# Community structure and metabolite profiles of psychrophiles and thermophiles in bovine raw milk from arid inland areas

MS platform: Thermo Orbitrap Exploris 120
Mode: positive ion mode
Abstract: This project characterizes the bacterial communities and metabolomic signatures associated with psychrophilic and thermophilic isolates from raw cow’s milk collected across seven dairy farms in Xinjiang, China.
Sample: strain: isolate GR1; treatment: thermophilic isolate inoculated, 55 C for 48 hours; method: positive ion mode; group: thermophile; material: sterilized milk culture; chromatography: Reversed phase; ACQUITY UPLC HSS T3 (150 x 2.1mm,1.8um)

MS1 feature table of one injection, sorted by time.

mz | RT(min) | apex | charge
115.9643 | 2.75 | 1.0e5 | 1
130.0502 | 2.76 | 1.1e5 | -
344.2076 | 2.77 | 4.7e4 | -
127.0393 | 2.78 | 1.6e5 | -
100.5102 | 2.80 | 2.2e5 | -
115.9643 | 2.81 | 1.0e5 | -
324.2178 | 2.81 | 4.7e4 | -
111.0205 | 2.82 | 3.0e5 | -
100.5101 | 2.84 | 2.6e5 | -
102.0132 | 2.86 | 3.9e4 | -
100.5101 | 2.87 | 2.1e5 | -
100.5101 | 2.89 | 2.5e5 | -
115.9643 | 2.89 | 9.7e4 | -
111.0205 | 2.92 | 2.9e5 | -
130.0502 | 2.94 | 1.1e5 | -
124.0872 | 2.96 | 1.1e5 | -
111.0205 | 2.96 | 2.9e5 | -
127.0393 | 2.96 | 1.5e5 | -
253.1652 | 2.97 | 5.4e4 | -
190.9935 | 2.97 | 1.7e5 | -
100.5102 | 2.98 | 2.5e5 | -
124.0872 | 3.01 | 1.0e5 | -
115.9643 | 3.01 | 9.8e4 | -
264.1888 | 3.01 | 6.9e4 | 2
100.5101 | 3.02 | 2.2e5 | -
111.0205 | 3.05 | 2.9e5 | -
130.0501 | 3.05 | 1.1e5 | -
115.9643 | 3.05 | 9.5e4 | -
100.5101 | 3.06 | 2.4e5 | -
100.5101 | 3.07 | 2.6e5 | -
111.9686 | 3.07 | 1.1e5 | -
167.9775 | 3.08 | 1.6e5 | -
102.0915 | 3.11 | 5.0e4 | -
293.6934 | 3.15 | 7.0e4 | 2
293.1916 | 3.17 | 1.8e5 | -
585.3759 | 3.17 | 5.1e4 | -
115.9643 | 3.17 | 8.9e4 | -
131.1627 | 3.22 | 6.6e4 | -
111.0205 | 3.25 | 2.9e5 | -
124.0872 | 3.25 | 1.4e5 | -
